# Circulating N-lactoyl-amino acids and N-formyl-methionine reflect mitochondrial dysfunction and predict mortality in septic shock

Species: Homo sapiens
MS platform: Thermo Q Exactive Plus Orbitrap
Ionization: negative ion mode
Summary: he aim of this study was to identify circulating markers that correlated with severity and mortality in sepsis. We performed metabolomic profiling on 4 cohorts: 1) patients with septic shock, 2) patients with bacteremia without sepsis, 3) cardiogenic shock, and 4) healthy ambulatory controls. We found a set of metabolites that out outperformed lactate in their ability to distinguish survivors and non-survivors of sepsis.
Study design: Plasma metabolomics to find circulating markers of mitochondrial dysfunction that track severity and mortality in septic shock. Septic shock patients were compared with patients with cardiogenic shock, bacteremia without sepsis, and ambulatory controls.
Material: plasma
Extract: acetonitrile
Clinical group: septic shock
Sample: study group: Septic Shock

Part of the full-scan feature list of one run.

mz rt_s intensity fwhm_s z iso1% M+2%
397.044 499 3.3e4 151 - - -
116.934 499 2.9e4 141 - - -
411.043 503 2.9e4 232 - - -
91.030 504 2.1e5 156 - - -
114.936 510 5.1e4 249 - - -
368.976 513 3.2e4 78 - - -
173.129 515 1.2e5 12 - - -
439.032 525 2.9e4 160 - - -
523.975 527 3.3e4 59 - - -
119.035 534 6.6e5 127 - - -
344.013 534 7.6e4 38 - - -
465.990 535 7.8e4 68 - - -
106.059 535 4.4e4 460 - - -
343.784 535 3.3e4 18 - - -
508.001 536 1.2e5 65 - - -
483.946 536 3.0e4 68 - - -
190.018 538 2.9e4 58 - - -
343.973 540 1.2e5 50 - - -
294.994 540 5.8e4 42 - - -
710.979 542 7.6e4 41 1 28 -
688.997 542 6.7e4 49 1 33 -
543.968 542 6.2e4 78 - - -
86.001 542 3.0e4 44 - - -
658.068 542 2.9e4 56 - - -
111.009 543 4.3e5 72 - - -
92.035 544 7.4e5 489 - - -
425.998 544 2.6e5 72 1 16 -
190.036 544 1.9e5 63 - - -
273.891 544 1.3e5 72 - - -
103.920 544 4.0e4 42 - - -
300.005 545 7.0e4 44 - - -
343.779 545 3.5e4 22 - - -
351.869 545 2.9e4 51 - - -
461.965 549 1.2e5 71 1 17 -
590.005 549 4.8e4 58 - - -
477.939 549 3.5e4 54 - - -
463.954 550 1.2e5 64 - - -
344.206 550 3.4e4 33 - - -
191.108 550 2.8e4 77 - - -
288.950 552 2.9e4 67 - - -
200.986 553 1.7e5 111 - - -
504.012 553 3.0e4 55 - - -
485.936 554 5.6e4 73 - - -
625.971 554 3.4e4 62 - - -
191.027 556 5.0e4 42 - - -
315.049 556 3.6e4 12 - - -
567.939 559 3.1e4 82 - - -
116.983 565 3.2e4 73 - - -
172.951 575 3.2e4 35 - - -
118.952 578 3.3e4 202 - - -
288.909 580 4.6e4 145 - - -
173.957 591 4.2e5 308 - - -
172.950 591 3.1e4 31 - - -
278.000 618 5.3e4 150 - - -
247.990 626 5.8e4 208 - - -
223.020 630 1.9e5 462 - - -
380.935 631 5.2e4 181 - - -
172.951 632 3.1e4 58 - - -
200.955 634 3.9e4 239 - - -
166.984 643 6.3e5 348 - - -
172.951 643 3.1e4 47 - - -
340.924 644 3.5e4 172 - - -
143.991 648 2.9e4 149 - - -
91.030 653 1.7e5 12 - - -
360.935 657 3.8e4 190 - - -
260.976 660 1.8e5 267 - - -
119.035 661 5.8e5 87 - - -
282.958 661 1.5e5 262 1 7 -
122.025 665 5.5e4 7 - - -
446.964 665 2.8e4 150 - - -
117.929 667 2.0e5 234 - - -
305.023 667 1.0e5 270 - - -
91.030 672 1.6e5 13 - - -
364.961 674 7.2e4 204 - - -
78.959 676 3.4e5 326 - - -
114.934 677 8.8e4 219 - - -
178.973 678 4.6e5 286 1 3 -
278.932 680 5.0e4 219 - - -
276.950 681 3.3e4 262 - - -
91.030 682 1.6e5 43 - - -
298.932 682 9.0e4 244 - - -
216.928 691 7.9e4 201 - - -
194.946 694 6.8e4 201 - - -
273.883 695 7.2e4 97 - - -
236.953 695 6.1e4 207 - - -
195.906 697 3.3e5 104 - - -
196.903 697 9.2e4 100 - - -
174.947 698 2.9e5 287 - - -
272.883 701 3.2e5 100 - - -
252.924 702 8.5e4 125 - - -
99.926 703 6.9e4 335 - - -
350.861 703 5.8e4 109 - - -
387.026 703 3.9e4 253 - - -
196.910 705 3.0e4 100 - - -
256.950 707 4.8e4 216 - - -
192.911 709 1.1e5 108 - - -
118.927 711 5.2e4 204 - - -
176.936 718 2.8e4 187 - - -
246.950 724 4.4e4 187 - - -
91.030 726 1.4e5 16 - - -
234.914 735 4.7e4 130 - - -
143.916 739 1.8e5 355 - - -
91.030 741 1.2e5 9 - - -
91.030 748 1.2e5 12 - - -
91.030 760 1.1e5 13 - - -
172.950 764 3.4e4 125 - - -
91.030 772 1.2e5 9 - - -
172.950 773 3.6e4 19 - - -
173.957 775 4.8e5 33 - - -
91.030 785 1.2e5 16 - - -
172.951 790 4.0e4 29 - - -
172.951 800 3.8e4 24 - - -
135.030 801 7.6e4 15 - - -
173.957 804 5.4e5 25 - - -
195.913 804 3.3e4 170 - - -
91.030 805 1.1e5 7 - - -
119.035 808 4.8e5 5 - - -
172.968 812 3.2e4 22 - - -
135.030 816 7.7e4 17 - - -
172.951 816 4.4e4 32 - - -
119.035 817 5.4e5 26 - - -
91.030 818 1.2e5 13 - - -
91.030 823 1.2e5 7 - - -
294.943 826 2.8e4 131 - - -
166.984 829 6.3e5 20 - - -
173.957 829 6.0e5 25 - - -
135.030 829 7.0e4 9 - - -
135.030 834 6.3e4 67 - - -
116.929 835 7.0e5 32 - - -
173.957 835 6.0e5 7 - - -
92.975 839 3.1e4 469 - - -
293.945 841 3.9e4 139 - - -
172.951 843 5.1e4 41 - - -
273.891 845 1.5e5 156 - - -
255.881 845 5.4e4 177 - - -
91.030 846 1.7e5 21 - - -
288.909 846 1.1e5 129 - - -
274.891 846 3.9e4 80 - - -
351.869 846 3.7e4 66 1 35 -
293.176 847 3.7e5 11 1 20 -
467.141 847 5.4e4 11 - - -
364.889 849 4.6e4 111 - - -
370.869 850 7.7e4 126 1 28 -
185.155 850 3.1e4 7 - - -
234.976 852 3.3e5 99 1 5 30
240.871 852 2.4e5 12 - - -
237.871 852 1.7e5 10 - - -
238.870 852 1.7e5 13 - - -
234.872 852 1.6e5 12 - - -
265.148 852 1.6e5 4 - - -
239.872 852 1.0e5 10 - - -
242.873 852 9.7e4 12 - - -
236.871 852 7.9e4 12 - - -
268.942 852 7.2e4 8 - - -
132.868 852 6.4e4 8 - - -
297.153 852 5.9e4 7 - - -
246.958 852 5.4e4 87 - - -
222.968 852 5.3e4 109 - - -
231.979 852 4.7e4 9 - - -
217.003 852 4.3e4 14 - - -
316.979 852 4.2e4 104 - - -
315.849 852 3.5e4 9 - - -
160.893 852 3.4e4 12 - - -
174.041 852 3.3e4 12 - - -
316.847 852 3.3e4 10 - - -
314.979 852 3.2e4 7 - - -
134.865 852 3.1e4 8 - - -
161.894 852 2.9e4 9 - - -
269.212 852 2.9e4 5 - - -
325.184 854 2.1e5 7 1 18 -
311.169 854 1.9e5 5 - - -
227.202 854 1.1e5 5 - - -
241.218 854 8.2e4 4 - - -
344.006 854 7.5e4 151 - - -
162.893 854 5.2e4 13 - - -
271.228 854 5.0e4 5 - - -
318.848 854 4.4e4 9 - - -
299.259 854 4.4e4 5 - - -
279.164 854 4.0e4 5 - - -
159.894 854 3.8e4 13 - - -
297.244 854 3.6e4 7 - - -
156.895 854 3.2e4 10 - - -
220.971 855 1.2e5 112 - - -
339.200 855 8.4e4 7 - - -
281.249 855 8.2e4 7 - - -
269.249 855 5.3e4 5 - - -
288.899 855 3.0e4 22 - - -
91.030 856 4.4e5 12 - - -
118.041 856 1.7e5 20 - - -
250.982 856 1.4e5 95 - - -
130.041 856 1.2e5 9 - - -
352.213 856 1.2e5 7 1 28 -
120.057 856 9.9e4 16 - - -
144.057 856 8.2e4 10 - - -
122.025 856 7.4e4 200 - - -
116.025 856 6.6e4 14 - - -
132.057 856 6.5e4 14 - - -
235.121 856 5.2e4 7 - - -
181.052 856 3.8e4 10 - - -
221.155 856 3.5e4 8 - - -
